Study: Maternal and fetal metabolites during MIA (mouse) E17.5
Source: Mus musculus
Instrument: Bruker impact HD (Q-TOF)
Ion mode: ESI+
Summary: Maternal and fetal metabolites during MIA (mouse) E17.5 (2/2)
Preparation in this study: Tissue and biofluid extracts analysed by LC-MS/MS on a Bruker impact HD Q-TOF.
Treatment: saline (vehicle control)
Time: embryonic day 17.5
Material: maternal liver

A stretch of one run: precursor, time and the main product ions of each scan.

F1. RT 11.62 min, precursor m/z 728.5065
[
728.4999;999
726.0088;60
726.5193;49
697.3526;42
291.2161;39
691.1885;39
725.5054;37
685.4384;35
725.0641;32
162.0382;30
462.1746;30
476.3469;28
726.1726;28
659.9665;25
115.0722;23
446.6695;23
440.1459;21
288.2423;20
331.2062;20
342.8263;20
197.1133;19
280.9682;19
361.2662;19
543.5105;19
687.1131;19
542.4987;18
]

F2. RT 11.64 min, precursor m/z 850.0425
[
808.0020;999
850.0492;448
809.0182;241
675.9724;124
635.9680;101
655.9752;85
389.0002;78
168.0971;69
299.0663;67
588.0922;67
247.0525;64
250.9138;62
277.9318;62
442.8134;62
778.5541;62
110.0317;60
809.9846;60
457.2047;57
643.0045;57
807.9092;57
246.9264;55
387.9716;55
424.7539;55
479.2601;55
563.9698;55
203.1263;51
276.9719;51
413.1281;51
]

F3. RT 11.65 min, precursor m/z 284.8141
[
210.8815;999
283.2754;863
116.9773;681
265.2549;651
238.8753;621
283.1534;530
164.9269;378
247.2393;363
233.9001;348
283.0797;333
95.0843;303
230.1373;288
261.8888;272
184.8939;257
232.8956;242
233.8826;242
239.8744;227
261.9172;212
]

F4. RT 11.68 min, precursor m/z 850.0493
[
808.0021;999
850.0424;310
809.0070;153
451.9565;148
675.9787;130
245.9388;121
693.9948;96
203.1292;91
170.0902;89
718.3015;89
469.9977;73
385.8873;71
426.2176;71
578.1784;71
789.0023;71
792.2570;71
87.0456;64
580.6892;64
373.9785;62
194.0019;59
346.7938;57
805.4920;52
148.8885;50
441.2944;48
828.4263;48
307.9776;46
549.8381;46
560.5165;46
]

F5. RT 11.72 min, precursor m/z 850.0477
[
807.9960;999
850.0548;323
809.0072;185
675.9820;183
451.9490;120
368.9767;117
431.9466;94
586.9633;89
244.9175;78
333.1729;78
148.0022;73
560.6756;73
559.5259;70
806.5691;70
190.9248;68
245.9339;65
88.0485;63
101.0951;63
184.2154;63
676.2327;63
848.3776;60
734.2248;57
765.3137;57
805.5012;57
184.0703;55
247.9426;55
644.6616;55
737.9407;55
]

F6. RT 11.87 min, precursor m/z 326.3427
[
284.2958;999
326.3463;647
285.2956;105
125.1292;87
259.1085;82
284.2600;74
307.1912;74
239.8806;72
259.9027;70
261.9004;64
324.3321;64
117.1010;62
245.2310;62
284.8062;62
284.9104;54
192.8705;49
287.8557;49
220.9522;47
279.8537;47
279.8899;45
311.0731;43
215.8872;41
311.0339;41
213.1662;37
233.9022;35
286.3060;35
190.9031;31
]

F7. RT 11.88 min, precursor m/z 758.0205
[
758.0208;999
184.0731;438
755.0388;140
756.5076;127
756.0597;71
755.5402;65
175.1312;64
642.4611;37
696.6290;36
755.4893;34
157.1267;33
185.0793;33
614.7912;30
560.5609;29
686.5761;29
694.0681;29
527.1544;28
538.6710;28
634.8116;28
724.6360;28
369.2626;27
619.5187;27
753.5451;27
219.9077;26
273.1482;26
682.5464;26
691.5109;26
189.0106;25
]

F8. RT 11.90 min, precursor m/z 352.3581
[
352.3575;999
296.2391;135
83.0721;105
298.9290;90
308.0550;86
303.8212;68
305.9822;64
340.3840;56
]

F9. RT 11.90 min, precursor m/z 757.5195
[
757.5193;999
184.0736;365
755.5493;45
185.0724;42
709.0269;40
331.2218;34
281.2471;32
590.4507;30
118.0961;28
215.1830;28
420.7154;28
755.0542;28
86.0970;27
337.1007;27
464.2561;27
706.5072;27
534.8715;26
583.6511;26
200.0427;24
372.2438;24
132.0637;23
173.1135;23
681.0220;23
720.7980;23
185.1156;22
299.2147;22
747.5418;22
251.0997;21
]

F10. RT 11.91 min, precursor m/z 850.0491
[
808.0041;999
850.0378;372
675.9714;252
809.0126;207
472.1417;136
503.2659;120
543.9588;116
172.0942;113
635.9319;110
807.8931;103
87.0456;100
363.9563;100
575.5265;97
702.6078;97
338.9924;94
520.2722;91
416.7060;87
342.7800;84
339.9341;81
284.8187;78
305.1834;78
366.9555;78
640.9153;78
706.9852;78
175.1281;74
326.9794;74
440.1292;74
259.1678;71
]

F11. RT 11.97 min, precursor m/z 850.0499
[
808.0059;999
850.0488;338
675.9904;206
808.9861;159
543.9495;148
655.9603;123
288.0026;102
328.9781;96
847.5082;88
464.9706;82
208.1457;80
727.9871;77
710.4536;74
713.4750;74
378.9738;69
401.2168;69
592.0430;66
807.8383;66
848.1622;66
847.5744;63
124.9976;60
826.9100;60
117.0920;58
244.8732;58
309.2232;58
635.3688;58
766.0156;58
776.9799;58
]

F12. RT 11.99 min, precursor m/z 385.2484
[
385.2475;999
273.1186;423
160.9942;214
185.8854;75
383.2698;61
321.8584;59
309.3163;55
303.2959;53
162.9896;51
338.3310;51
153.9958;49
162.8991;49
274.1282;47
107.0476;45
347.8412;45
208.1883;43
117.9828;41
133.9305;41
210.2325;39
83.0837;37
184.8866;37
383.3722;35
225.0404;33
266.0371;33
341.1672;33
216.9209;31
223.0620;31
215.1125;29
]

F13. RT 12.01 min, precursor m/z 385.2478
[
273.1246;999
383.2683;816
171.9645;438
275.1183;418
161.1312;367
118.9773;347
338.3444;347
87.0465;336
383.1167;296
243.1185;285
160.9967;275
321.2601;265
216.0316;255
274.1164;255
382.3385;245
249.9117;224
259.0863;224
298.8685;204
343.2047;204
365.9871;204
166.0574;194
231.0942;194
251.9142;194
269.1992;183
341.1969;173
175.1419;163
339.3523;143
]

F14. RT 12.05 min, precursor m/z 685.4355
[
685.4346;999
87.0437;136
229.1427;91
261.1736;70
117.0921;61
533.3300;60
137.1190;55
204.1521;51
551.3406;51
277.8401;50
682.9324;50
277.1132;48
175.1282;47
308.2437;45
665.4634;44
203.1268;42
682.4461;42
380.2361;41
99.0786;39
147.1031;39
374.2366;39
233.1766;38
618.3175;38
173.1191;35
190.8956;35
273.1210;35
281.9873;35
346.9785;35
]

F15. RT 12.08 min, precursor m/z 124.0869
[
124.0859;999
116.9309;43
]

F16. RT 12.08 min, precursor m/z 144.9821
[
121.9660;999
144.9839;801
131.9623;121
123.9632;107
128.0733;77
136.9879;49
]

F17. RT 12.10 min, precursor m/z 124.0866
[
124.0867;999
123.0589;347
124.0406;72
123.9627;60
123.9478;33
]

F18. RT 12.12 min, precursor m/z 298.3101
[
298.3082;999
169.1070;114
253.9236;111
181.1664;108
184.8978;99
141.1275;93
265.2613;93
233.9100;91
80.9519;88
279.2355;88
125.0769;73
115.0398;70
227.2035;70
135.1188;67
231.1087;67
265.9249;67
109.0948;64
205.8842;64
247.2484;64
219.2064;61
258.2840;61
195.1733;55
239.0910;53
296.2929;53
161.9680;50
239.8613;50
280.9780;47
]

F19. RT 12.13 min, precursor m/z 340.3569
[
340.3582;999
338.3388;123
184.8897;49
338.1081;42
303.3004;40
140.1034;36
240.9119;35
251.0356;33
142.1220;31
295.1894;27
297.3652;23
321.3127;23
337.3168;19
]

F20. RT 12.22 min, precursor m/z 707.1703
[
707.1703;999
87.0451;223
117.0883;162
705.4821;135
299.0636;117
372.1005;84
203.1299;81
233.1698;76
355.0838;70
360.0350;65
704.2049;64
447.1112;62
297.0828;58
357.0612;56
175.1394;55
200.1217;55
361.0272;52
184.0744;52
356.0720;52
371.1011;50
704.8194;50
218.1501;47
301.0585;45
495.2616;44
607.3928;44
247.1749;39
609.4722;38
663.4525;38
]

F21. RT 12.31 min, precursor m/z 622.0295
[
622.0299;999
540.0057;136
619.3677;116
331.9537;96
393.9686;67
413.9793;62
415.9727;60
558.0185;58
329.9643;48
246.9164;42
284.8201;40
475.9991;40
620.2096;40
351.9617;33
243.9444;29
313.3105;29
247.9320;28
411.9960;27
287.9495;26
577.8264;26
87.0441;25
620.3788;25
146.9803;25
184.8867;25
286.9982;25
290.9313;25
608.5385;25
619.4759;25
]

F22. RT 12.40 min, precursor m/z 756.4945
[
756.4947;999
754.0115;143
754.5195;94
733.9941;72
87.0423;64
733.4868;32
184.0742;26
734.4984;24
203.1387;21
81.0314;20
704.9791;18
258.1623;15
735.0015;14
299.1483;13
753.0375;12
417.2355;11
710.4791;11
443.7402;10
118.0918;10
347.1494;10
754.2521;10
442.3030;10
480.2822;10
183.0619;9
]

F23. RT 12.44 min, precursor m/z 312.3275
[
312.3288;999
310.3104;173
283.1578;105
97.0953;92
175.0399;86
202.8762;83
101.0756;80
221.0983;77
80.9469;62
295.1075;62
165.1633;59
200.2041;59
265.2538;55
269.1535;52
142.9002;49
310.2509;49
247.2414;37
111.1186;34
]

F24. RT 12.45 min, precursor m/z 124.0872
[
124.0876;999
97.0695;58
]

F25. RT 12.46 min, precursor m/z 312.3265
[
312.3288;999
185.1772;85
194.1220;78
130.1236;62
114.0514;60
269.9021;57
169.0474;54
256.8251;54
174.0243;52
82.9434;49
135.1152;49
184.8855;49
269.0845;47
265.2472;41
266.0835;41
278.8969;41
288.8608;41
270.2772;34
]

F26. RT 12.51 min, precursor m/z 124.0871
[
124.0873;999
83.0570;25
]

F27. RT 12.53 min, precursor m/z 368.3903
[
368.3888;999
366.3781;105
160.9167;55
140.0732;53
140.9598;50
118.0941;43
144.1405;41
151.0121;41
184.8881;41
196.0780;41
282.0674;41
366.3236;41
349.3362;40
102.0924;38
107.9663;34
117.0905;33
224.2468;33
298.9629;31
82.9447;29
366.1481;28
100.0745;24
256.2660;24
298.2877;21
]

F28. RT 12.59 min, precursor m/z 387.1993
[
387.2021;999
385.2575;374
80.9493;199
385.2914;193
342.7785;120
341.1910;101
251.0449;83
343.9694;74
182.9749;70
284.8058;70
367.3110;67
367.3789;64
195.1720;61
385.1298;61
331.2152;58
218.0411;55
237.8712;52
186.0598;49
285.1251;49
216.9266;46
288.8576;43
]

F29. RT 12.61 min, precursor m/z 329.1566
[
329.1599;999
327.1781;280
263.8895;225
229.1548;157
284.8082;136
271.0945;128
194.8738;111
254.9590;111
316.2086;106
196.8663;102
286.9503;102
139.1132;94
254.8556;94
158.9659;81
235.1690;81
281.8969;81
162.9052;72
265.0625;68
304.9050;68
219.9034;60
239.9253;60
327.2726;55
]

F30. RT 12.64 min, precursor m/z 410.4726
[
410.4720;999
243.9448;36
286.8315;33
408.0416;33
80.9491;31
242.8771;31
190.8959;30
301.0710;30
389.7963;29
350.2902;26
300.1429;25
407.8410;25
173.1332;21
216.9182;19
267.1051;17
407.2879;15
348.3708;14
]

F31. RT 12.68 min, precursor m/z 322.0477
[
322.0450;999
308.0318;819
278.0256;776
227.9901;242
252.8773;179
307.9862;179
260.0222;175
264.9002;165
294.9064;155
146.0938;141
251.1230;131
190.8948;126
156.0610;116
253.8754;116
210.0767;107
135.0021;102
160.0330;92
184.8940;92
245.9820;92
289.6823;82
309.0282;82
280.8160;78
215.0343;73
269.7500;68
276.0016;68
290.9600;63
135.0937;58
230.8007;58
]

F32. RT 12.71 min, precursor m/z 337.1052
[
337.1052;999
80.9497;180
302.8640;129
138.8838;101
335.1382;101
135.1213;95
296.7506;95
156.0798;82
188.9034;79
276.9855;76
325.7433;66
217.0819;60
319.2953;60
291.9519;54
334.9785;47
242.8491;38
]

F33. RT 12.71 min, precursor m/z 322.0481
[
322.0444;999
308.0326;484
245.9942;237
202.0082;135
167.0152;112
210.8843;108
80.9470;102
320.0037;102
310.0360;95
200.9843;91
215.9835;91
207.1411;81
260.9937;81
261.2249;81
248.0154;71
273.9745;71
184.8970;61
307.1870;61
152.9978;58
215.0359;58
260.0035;58
190.9081;51
201.0209;51
278.0225;51
308.8789;44
]

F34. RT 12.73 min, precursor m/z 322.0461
[
278.0235;999
308.0324;930
290.0215;526
215.0377;290
233.0436;267
279.0275;244
260.0078;229
153.0007;221
282.8140;221
107.0414;213
184.8896;213
99.0807;206
213.0243;198
246.9144;191
135.0041;183
215.9920;160
282.1234;160
259.8995;153
186.0073;145
199.9351;145
212.1617;137
309.0422;130
248.0226;122
153.9800;99
191.0214;99
279.0046;99
]

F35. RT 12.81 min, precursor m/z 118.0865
[
118.0873;999
76.9357;35
]

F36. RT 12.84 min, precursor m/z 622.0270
[
622.0295;999
619.3694;194
620.3745;85
539.9987;56
292.9277;45
477.9905;44
371.9644;37
619.4315;36
185.9522;32
573.3652;32
331.9526;31
267.9423;30
245.9444;27
244.9254;27
120.0585;25
247.9303;25
87.0436;24
289.9396;24
329.9536;24
168.0058;21
251.1846;21
284.8115;21
461.8310;20
168.9766;19
558.0190;19
415.9729;18
476.0020;18
146.0790;17
]

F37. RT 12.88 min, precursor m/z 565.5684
[
565.5634;999
310.3102;832
282.2814;650
327.3385;171
299.3053;165
562.3365;164
281.2960;105
311.3167;97
563.3395;85
300.3113;83
309.3270;72
283.2851;72
563.3694;69
562.3007;45
175.1316;41
184.8959;38
237.0451;37
117.0918;35
283.2540;33
140.9628;33
220.1859;32
330.9898;32
162.9134;31
243.1575;31
264.2592;31
120.0760;30
198.8660;30
157.1180;29
]

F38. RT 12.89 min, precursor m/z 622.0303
[
622.0303;999
619.3610;164
540.0055;116
620.3819;75
477.9921;48
558.0061;39
190.9003;29
541.0083;29
455.9836;28
289.9503;26
475.9888;24
413.9712;24
374.9627;22
290.9295;21
280.8659;21
394.9718;21
245.9404;19
265.9519;19
285.9555;18
393.9709;18
263.9447;18
562.7142;18
310.9334;17
272.9498;16
284.8462;16
290.0148;16
477.0071;16
539.9458;16
]

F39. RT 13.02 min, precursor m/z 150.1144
[
150.1130;999
132.1000;81
131.1072;77
135.1024;66
114.0917;62
134.0775;57
133.9615;53
90.9787;47
134.0979;45
82.9428;28
95.0681;28
80.9483;26
132.9927;26
]

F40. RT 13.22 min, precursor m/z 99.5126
[
97.0081;999
99.5118;588
88.0072;290
92.9517;198
]

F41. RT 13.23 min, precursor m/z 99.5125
[
97.0093;999
88.0056;232
98.0057;73
]

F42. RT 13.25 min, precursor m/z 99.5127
[
97.0086;999
88.0028;365
92.9481;123
98.0076;96
]

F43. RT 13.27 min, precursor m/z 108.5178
[
106.0116;999
98.0109;500
104.0212;365
97.0089;202
]

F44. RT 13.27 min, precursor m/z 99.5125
[
88.0043;999
97.0109;617
98.0079;608
74.9368;321
84.9463;217
]

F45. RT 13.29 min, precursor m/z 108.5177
[
97.0078;999
98.0145;946
94.0111;307
85.0078;289
100.0081;245
87.0054;219
88.0053;210
98.9447;202
102.9562;175
97.9533;140
]

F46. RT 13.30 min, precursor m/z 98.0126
[
88.0046;999
96.0135;232
74.9367;200
89.9501;129
78.9978;110
]

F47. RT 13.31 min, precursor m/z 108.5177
[
98.0135;999
106.0163;394
97.0102;281
87.0034;230
95.0105;192
96.0118;145
107.0172;145
85.0073;117
92.9474;108
74.9374;103
77.9981;89
106.1220;75
]

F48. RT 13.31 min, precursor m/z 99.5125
[
97.0090;999
88.0062;270
87.0025;160
78.9978;96
74.9356;82
96.1134;80
89.0012;67
98.0071;66
91.0050;60
96.0107;60
96.9819;46
75.9352;35
92.9505;32
]

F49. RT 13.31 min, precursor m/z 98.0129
[
98.0136;999
87.0046;781
96.0168;369
83.9960;261
89.0058;203
87.9939;188
]

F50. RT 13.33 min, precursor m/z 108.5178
[
98.0139;999
87.0043;393
96.0091;219
95.0117;161
99.0097;115
97.0192;92
97.9478;92
97.0118;77
85.0071;71
89.0077;71
74.9347;69
77.9936;67
100.0132;61
105.0161;61
88.9538;56
100.9433;54
88.0029;50
89.9514;42
99.9492;42
]

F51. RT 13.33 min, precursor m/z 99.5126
[
97.0103;999
88.0044;209
96.0108;199
87.0044;154
79.0016;142
98.0081;71
90.0021;40
]
